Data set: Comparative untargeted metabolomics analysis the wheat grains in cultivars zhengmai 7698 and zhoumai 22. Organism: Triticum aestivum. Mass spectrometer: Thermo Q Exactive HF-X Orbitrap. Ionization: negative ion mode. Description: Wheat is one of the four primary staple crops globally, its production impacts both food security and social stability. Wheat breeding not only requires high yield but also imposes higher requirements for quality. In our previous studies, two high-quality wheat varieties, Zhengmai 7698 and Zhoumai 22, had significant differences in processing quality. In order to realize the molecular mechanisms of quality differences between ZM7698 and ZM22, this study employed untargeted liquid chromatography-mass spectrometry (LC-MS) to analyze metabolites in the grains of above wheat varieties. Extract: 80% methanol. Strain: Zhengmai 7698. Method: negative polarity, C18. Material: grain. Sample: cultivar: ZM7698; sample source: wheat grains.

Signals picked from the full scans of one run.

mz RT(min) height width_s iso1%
257.2123 7.45 1.3e6 5 -
587.2846 7.45 1.0e6 5 -
468.9706 7.46 4.8e6 5 11
512.9605 7.46 2.1e6 4 -
582.3420 7.47 1.1e6 5 36
304.9142 7.48 1.9e6 135 -
311.1842 7.49 6.6e6 4 16
379.1716 7.49 2.0e6 4 -
447.1593 7.49 1.3e6 4 -
515.1467 7.49 1.0e6 4 -
419.2572 7.50 1.0e6 13 -
475.2704 7.51 1.4e6 5 36
174.9520 7.51 1.2e6 6 -
415.2704 7.52 1.3e6 5 21
373.0452 7.52 1.2e6 5 29
291.1968 7.53 5.7e6 7 20
359.1843 7.53 1.1e6 7 -
429.1874 7.56 3.3e6 5 23
497.1752 7.56 1.9e6 5 28
175.9587 7.56 1.7e6 154 -
275.2019 7.57 3.7e6 7 20
565.1626 7.57 1.5e6 5 27
235.1703 7.58 1.3e6 5 -
556.3261 7.59 7.5e6 5 29
624.3137 7.59 1.2e6 5 34
496.3050 7.60 3.4e6 5 28
306.2077 7.60 1.1e6 4 -
363.2159 7.61 2.4e6 5 21
256.1919 7.64 2.0e6 4 -
269.2124 7.66 7.3e6 7 17
337.1998 7.66 1.6e6 7 -
471.3120 7.66 1.0e6 34 28
362.2916 7.67 5.8e6 4 22
315.2542 7.68 6.9e6 4 20
383.2419 7.68 1.7e6 5 26
215.1649 7.68 1.2e6 4 -
473.3279 7.68 1.1e6 10 35
287.2231 7.68 1.0e6 5 -
283.1916 7.71 1.1e6 17 -
358.2602 7.72 2.5e6 7 22
